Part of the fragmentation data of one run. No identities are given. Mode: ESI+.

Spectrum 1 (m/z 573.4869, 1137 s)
571.398 (100.00) 173.080 (54.85) 421.227 (54.85) 217.096 (53.75) 434.234 (52.70) 423.191 (50.55) 488.333 (48.40) 261.141 (47.30) 215.169 (45.15) 427.295 (45.15) 152.145 (44.09) 514.435 (44.09) 97.101 (43.00) 271.150 (43.00) 394.176 (40.85) 571.045 (40.85) 445.760 (39.79) 271.222 (37.64) 423.281 (37.64) 570.357 (37.64) 557.414 (25.80)

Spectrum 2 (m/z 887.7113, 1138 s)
631.330 (100.00) 659.365 (57.54) 441.304 (49.82) 645.334 (44.65) 455.264 (36.93) 127.041 (24.91) 470.318 (24.91) 469.315 (24.05) 878.365 (21.89) 467.314 (21.04) 632.341 (21.04) 379.173 (20.18) 505.394 (20.18) 885.558 (20.18) 105.899 (19.75) 229.154 (19.75) 427.267 (19.75) 470.353 (19.75) 615.449 (19.75) 444.127 (19.32) 660.366 (19.32) 371.220 (18.89)

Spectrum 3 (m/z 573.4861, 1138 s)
571.461 (100.00) 565.750 (76.57) 294.978 (69.17) 157.087 (65.47) 217.097 (65.47) 487.783 (62.98) 421.227 (60.51) 147.118 (59.28) 571.415 (59.28) 284.249 (54.35) 373.136 (53.11) 456.697 (53.11) 571.711 (53.11) 389.257 (51.85) 438.071 (49.38) 438.396 (49.38) 569.867 (49.38) 489.777 (48.15) 533.325 (48.15) 559.491 (48.15) 535.340 (46.92) 564.501 (46.92)

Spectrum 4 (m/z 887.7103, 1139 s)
631.331 (100.00) 632.339 (64.00) 441.299 (58.13) 469.332 (56.62) 883.784 (55.15) 659.341 (48.53) 645.342 (41.20) 470.336 (40.44) 217.197 (39.73) 149.133 (37.51) 885.563 (37.51) 305.102 (35.31) 721.875 (33.84) 294.182 (33.11) 463.342 (33.11) 883.601 (33.11) 884.531 (33.11) 226.822 (32.37) 214.143 (31.62) 239.231 (31.62) 359.021 (31.62) 758.825 (31.62)

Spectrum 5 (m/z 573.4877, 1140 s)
570.360 (100.00) 528.391 (95.25) 173.084 (90.50) 421.216 (79.41) 534.980 (79.41) 571.374 (79.41) 157.059 (77.83) 142.933 (73.04) 548.483 (69.87) 569.847 (69.87) 395.279 (68.25) 557.501 (66.67) 217.100 (65.08) 413.253 (65.08) 520.474 (65.08) 534.934 (65.08) 553.289 (63.50) 109.103 (61.92) 445.336 (60.33) 262.242 (58.75) 488.465 (58.75) 543.507 (58.75)

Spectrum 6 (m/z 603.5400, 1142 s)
601.330 (100.00) 600.423 (95.49) 173.079 (90.98) 601.479 (84.26) 481.448 (69.63) 307.192 (67.42) 137.103 (58.40) 305.186 (58.40) 447.278 (58.40) 447.438 (57.29) 583.453 (57.29) 428.827 (56.14) 91.888 (55.04) 290.229 (55.04) 398.912 (55.04) 491.504 (53.93) 439.413 (52.78) 486.988 (52.78) 578.450 (52.78) 599.254 (51.68) 108.081 (50.53) 513.362 (50.53)

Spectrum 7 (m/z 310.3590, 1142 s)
268.301 (100.00) 170.192 (16.87) 269.305 (16.67) 198.181 (14.20) 125.135 (13.79) 253.027 (12.76) 193.931 (12.55) 184.168 (11.73) 114.094 (10.29) 267.889 (9.47) 254.177 (9.26) 116.082 (8.85) 114.120 (8.64) 170.156 (8.64) 270.973 (8.64) 281.094 (8.64) 308.164 (8.44) 128.125 (8.23) 212.206 (8.23) 308.292 (7.82) 156.172 (7.61) 254.240 (7.61)

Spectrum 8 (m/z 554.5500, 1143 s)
537.438 (100.00) 377.357 (20.36) 537.529 (18.57) 164.986 (17.97) 488.284 (17.37) 123.084 (17.07) 552.535 (16.77) 495.346 (16.47) 538.435 (16.47) 483.070 (15.87) 504.396 (15.56) 82.952 (14.07) 343.303 (14.07) 480.056 (14.07) 221.127 (13.77) 175.132 (13.48) 403.332 (13.48) 536.985 (13.48) 299.246 (13.17) 133.080 (12.88) 343.336 (12.57) 551.398 (12.57)

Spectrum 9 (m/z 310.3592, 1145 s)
268.301 (100.00) 269.305 (27.80) 254.247 (12.46) 198.187 (10.54) 212.203 (9.86) 280.978 (9.73) 184.167 (9.58) 97.103 (8.90) 128.157 (8.77) 82.025 (8.35) 269.920 (8.35) 199.222 (8.22) 225.954 (8.22) 240.234 (8.22) 198.223 (7.67) 214.213 (7.39) 111.115 (7.26) 308.167 (7.26) 158.139 (6.99) 213.235 (6.99) 268.256 (6.85) 176.976 (6.71)

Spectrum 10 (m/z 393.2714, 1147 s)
391.330 (100.00) 226.157 (81.36) 149.021 (72.01) 135.104 (66.68) 351.083 (62.69) 391.237 (61.35) 204.077 (58.67) 173.084 (57.32) 336.230 (56.02) 252.815 (54.68) 133.067 (51.99) 97.097 (50.69) 196.144 (50.69) 239.983 (49.35) 391.271 (49.35) 87.963 (46.66)

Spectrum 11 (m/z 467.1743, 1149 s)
465.369 (100.00) 465.436 (92.55) 370.324 (73.78) 464.370 (73.78) 397.725 (66.27) 135.002 (63.77) 320.223 (62.52) 411.217 (62.52) 155.115 (61.26) 400.066 (57.51) 464.290 (56.26) 109.060 (55.01) 241.147 (55.01) 394.042 (55.01) 465.255 (55.01) 364.412 (53.75) 436.058 (53.75) 460.046 (53.75) 465.235 (53.75) 465.166 (52.50) 425.344 (51.25) 447.439 (51.25)

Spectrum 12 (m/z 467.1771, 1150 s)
465.412 (100.00) 431.452 (86.96) 392.136 (79.71) 241.106 (78.26) 465.350 (78.26) 173.039 (69.57) 400.667 (66.67) 402.781 (66.67) 340.653 (65.22) 405.738 (63.77) 462.102 (63.77) 215.079 (62.32) 422.275 (60.87) 428.238 (60.87) 139.110 (59.42) 294.179 (59.42) 363.147 (59.42) 390.231 (59.42) 316.144 (57.97) 449.347 (57.97) 225.048 (55.07) 427.286 (55.07)

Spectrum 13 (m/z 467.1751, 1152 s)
465.367 (100.00) 460.383 (73.24) 425.254 (63.92) 347.831 (62.77) 381.000 (60.43) 285.106 (53.49) 411.265 (53.49) 459.990 (53.49) 189.013 (52.30) 450.453 (52.30) 381.191 (50.00) 428.320 (50.00) 159.118 (46.51) 418.346 (46.51) 167.101 (45.32) 464.345 (45.32) 464.298 (44.17) 204.242 (43.02) 421.208 (43.02) 447.426 (43.02) 302.910 (41.83) 362.400 (41.83)

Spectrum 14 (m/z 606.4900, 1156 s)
173.082 (100.00) 603.414 (72.46) 604.432 (42.00) 603.903 (34.77) 144.073 (31.88) 115.087 (28.98) 211.232 (28.98) 603.344 (27.53) 419.393 (27.04) 150.123 (25.12) 400.842 (23.66) 603.491 (23.66) 134.033 (23.17) 283.261 (23.17) 368.287 (23.17) 331.282 (22.22) 389.288 (22.22) 483.267 (21.74) 251.084 (21.25) 305.153 (21.25) 401.979 (21.25) 453.288 (21.25)

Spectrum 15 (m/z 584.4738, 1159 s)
582.890 (100.00) 582.404 (93.18) 573.388 (71.82) 133.092 (47.01) 168.134 (47.01) 543.451 (46.16) 341.281 (44.46) 200.071 (43.60) 554.413 (43.60) 399.269 (42.75) 420.355 (41.90) 466.380 (41.04) 330.268 (40.19) 573.884 (39.34) 301.152 (38.49) 432.320 (38.49) 115.090 (37.63) 121.103 (37.63) 469.368 (37.63) 356.071 (36.78) 351.298 (35.91) 574.402 (35.91)

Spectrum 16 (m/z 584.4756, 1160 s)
582.408 (100.00) 356.311 (74.68) 283.210 (69.60) 581.359 (67.10) 173.081 (65.81) 439.263 (65.81) 119.083 (64.56) 396.237 (64.56) 223.802 (63.27) 461.250 (63.27) 574.403 (63.27) 266.137 (59.48) 297.225 (59.48) 338.261 (59.48) 573.911 (56.94) 582.386 (56.94) 445.298 (55.69) 525.120 (55.69) 534.506 (55.69) 173.136 (54.44) 245.202 (54.44) 259.208 (53.15)

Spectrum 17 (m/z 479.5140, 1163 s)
461.424 (100.00) 441.298 (57.94) 462.430 (43.25) 225.140 (22.37) 242.194 (17.36) 321.322 (17.36) 165.016 (16.77) 419.318 (15.59) 210.904 (15.30) 436.349 (15.30) 477.257 (14.41) 125.113 (13.83) 348.788 (13.53) 469.375 (13.53) 477.383 (13.53) 422.361 (13.24) 465.395 (13.24) 376.699 (12.94) 424.377 (12.65) 441.371 (12.65) 205.084 (12.36) 228.148 (12.36)

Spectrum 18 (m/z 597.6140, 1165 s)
115.085 (100.00) 595.356 (79.36) 173.085 (69.04) 355.287 (54.74) 356.296 (53.17) 116.068 (52.37) 337.281 (51.57) 579.504 (46.02) 114.094 (45.22) 292.268 (44.42) 133.086 (43.65) 355.665 (42.05) 251.251 (41.25) 434.213 (41.25) 217.148 (40.48) 241.100 (40.48) 377.311 (39.68) 141.072 (38.88) 339.280 (38.88) 497.350 (38.88) 373.309 (37.29) 174.077 (36.51)

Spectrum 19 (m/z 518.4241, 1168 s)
507.346 (100.00) 515.345 (94.58) 516.264 (94.58) 144.084 (93.22) 516.360 (90.42) 367.280 (80.85) 195.188 (76.74) 261.134 (75.38) 516.227 (75.38) 275.152 (73.98) 268.166 (67.16) 143.109 (64.41) 217.102 (64.41) 381.325 (64.41) 477.316 (60.30) 515.861 (60.30) 431.327 (58.94) 263.067 (56.19) 485.367 (54.83) 318.909 (53.43) 376.305 (52.08) 429.353 (52.08)

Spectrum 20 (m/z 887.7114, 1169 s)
631.341 (100.00) 659.382 (100.00) 193.080 (63.08) 385.248 (60.88) 645.360 (56.54) 839.558 (56.54) 186.123 (55.44) 404.815 (53.29) 563.482 (53.29) 523.391 (52.19) 685.444 (51.10) 696.387 (51.10) 241.256 (50.00) 503.514 (50.00) 173.080 (48.94) 470.287 (48.94) 342.991 (47.85) 355.072 (47.85) 477.220 (47.85) 649.045 (47.85) 292.031 (46.75) 461.355 (46.75)

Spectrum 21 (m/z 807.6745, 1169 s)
146.117 (100.00) 217.105 (56.58) 803.574 (50.84) 174.022 (47.54) 186.131 (47.54) 174.957 (43.45) 218.109 (42.63) 413.267 (40.98) 698.542 (38.54) 400.263 (36.89) 479.474 (36.89) 609.339 (34.43) 228.990 (32.80) 325.079 (32.80) 325.270 (32.80) 360.235 (31.96) 391.181 (31.96) 463.285 (31.96) 542.600 (31.96) 804.676 (31.96) 386.233 (31.15) 261.137 (30.34)

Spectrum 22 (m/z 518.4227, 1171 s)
515.356 (100.00) 516.356 (65.93) 173.070 (61.38) 395.227 (60.24) 461.920 (55.69) 299.059 (54.55) 327.114 (54.55) 461.369 (54.55) 169.090 (53.41) 385.757 (53.41) 460.164 (53.41) 414.341 (52.28) 477.328 (52.28) 310.349 (51.14) 359.009 (51.14) 363.344 (51.14) 455.947 (51.14) 338.163 (50.00) 461.339 (50.00) 192.943 (48.90) 378.270 (47.76) 102.126 (46.62)

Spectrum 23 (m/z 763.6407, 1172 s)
186.121 (100.00) 441.275 (83.09) 159.113 (78.48) 482.313 (73.87) 761.652 (73.87) 730.111 (72.30) 210.137 (70.78) 142.929 (69.22) 159.141 (69.22) 233.175 (69.22) 173.081 (67.70) 620.450 (67.70) 455.302 (66.17) 744.561 (66.17) 593.077 (64.61) 701.462 (64.61) 327.266 (63.09) 380.153 (63.09) 399.261 (63.09) 405.197 (63.09) 464.375 (63.09) 685.628 (63.09)

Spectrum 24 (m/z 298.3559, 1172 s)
283.186 (100.00) 116.107 (88.03) 149.977 (82.08) 273.077 (76.12) 181.094 (68.65) 186.219 (68.65) 144.145 (67.13) 145.140 (65.67) 257.244 (65.67) 133.083 (64.16) 296.224 (59.69) 239.169 (58.20) 186.186 (56.71) 179.110 (53.71) 210.934 (52.22)

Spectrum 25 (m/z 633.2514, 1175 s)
631.433 (100.00) 373.091 (53.49) 237.148 (28.04) 186.121 (27.18) 371.105 (24.15) 468.113 (23.72) 617.344 (21.56) 304.897 (21.12) 469.250 (21.12) 550.422 (21.12) 302.061 (20.69) 551.193 (20.69) 573.486 (20.69) 171.078 (20.26) 214.967 (20.26) 351.007 (20.26) 430.282 (20.26) 107.967 (19.83) 374.091 (19.83) 329.241 (19.40) 359.069 (19.40) 622.354 (19.40)

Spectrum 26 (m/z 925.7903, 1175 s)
922.005 (100.00) 923.014 (46.23) 754.517 (25.60) 790.011 (25.30) 441.291 (18.61) 261.131 (16.86) 315.111 (16.28) 903.483 (15.99) 160.898 (15.42) 223.992 (13.67) 430.096 (13.67) 159.156 (13.09) 349.264 (12.80) 361.040 (12.80) 757.477 (12.80) 881.633 (12.80) 223.078 (12.50) 443.283 (12.50) 550.455 (12.50) 923.564 (12.50) 524.476 (12.21) 123.073 (11.92)

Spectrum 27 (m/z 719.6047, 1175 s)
717.449 (100.00) 716.488 (95.86) 633.149 (81.98) 717.492 (75.05) 232.983 (72.25) 208.081 (68.06) 379.920 (68.06) 531.353 (66.71) 703.644 (65.32) 269.174 (63.92) 320.325 (63.92) 146.117 (62.52) 301.139 (61.13) 339.294 (59.73) 439.307 (59.73) 565.507 (59.73) 175.954 (58.33) 663.453 (58.33) 377.264 (56.98) 443.300 (56.98) 552.331 (56.98) 458.505 (55.59)

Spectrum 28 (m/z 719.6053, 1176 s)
495.252 (100.00) 523.862 (74.64) 199.109 (73.38) 243.010 (73.38) 489.414 (69.61) 150.136 (67.09) 261.138 (65.83) 444.315 (61.99) 197.106 (60.73) 332.921 (56.96) 468.354 (56.96) 123.117 (55.70) 706.610 (55.70) 305.975 (53.15) 278.142 (51.89) 608.400 (51.89) 675.499 (51.89) 482.798 (50.63) 663.454 (50.63) 680.697 (50.63) 701.482 (50.63) 715.609 (50.63)

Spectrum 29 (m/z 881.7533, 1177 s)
217.105 (100.00) 218.107 (19.48) 879.797 (14.61) 375.284 (13.68) 591.503 (13.68) 219.114 (13.45) 277.028 (12.29) 291.152 (12.29) 425.302 (12.29) 206.026 (10.90) 612.430 (10.90) 491.257 (10.67) 173.042 (10.44) 461.391 (10.44) 640.457 (10.44) 456.318 (10.21) 641.495 (10.21) 285.048 (9.98) 417.284 (9.98) 432.871 (9.98) 434.288 (9.74) 529.498 (9.74)

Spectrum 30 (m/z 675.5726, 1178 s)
217.104 (100.00) 186.132 (70.37) 247.836 (67.90) 263.113 (67.90) 669.080 (66.67) 305.259 (65.43) 520.274 (65.43) 316.144 (64.20) 668.581 (55.56) 143.109 (54.32) 215.058 (54.32) 591.498 (54.32) 189.117 (53.09) 183.041 (51.85) 672.399 (50.62) 672.554 (48.15) 218.101 (46.91) 389.256 (45.68) 413.256 (45.68) 636.961 (45.68) 672.219 (45.68) 259.090 (44.44)

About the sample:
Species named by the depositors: Microbial and fungal isolates from lichen
Acquired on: maXis
Sample: material: agar culture extract
Data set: Lichen isolates
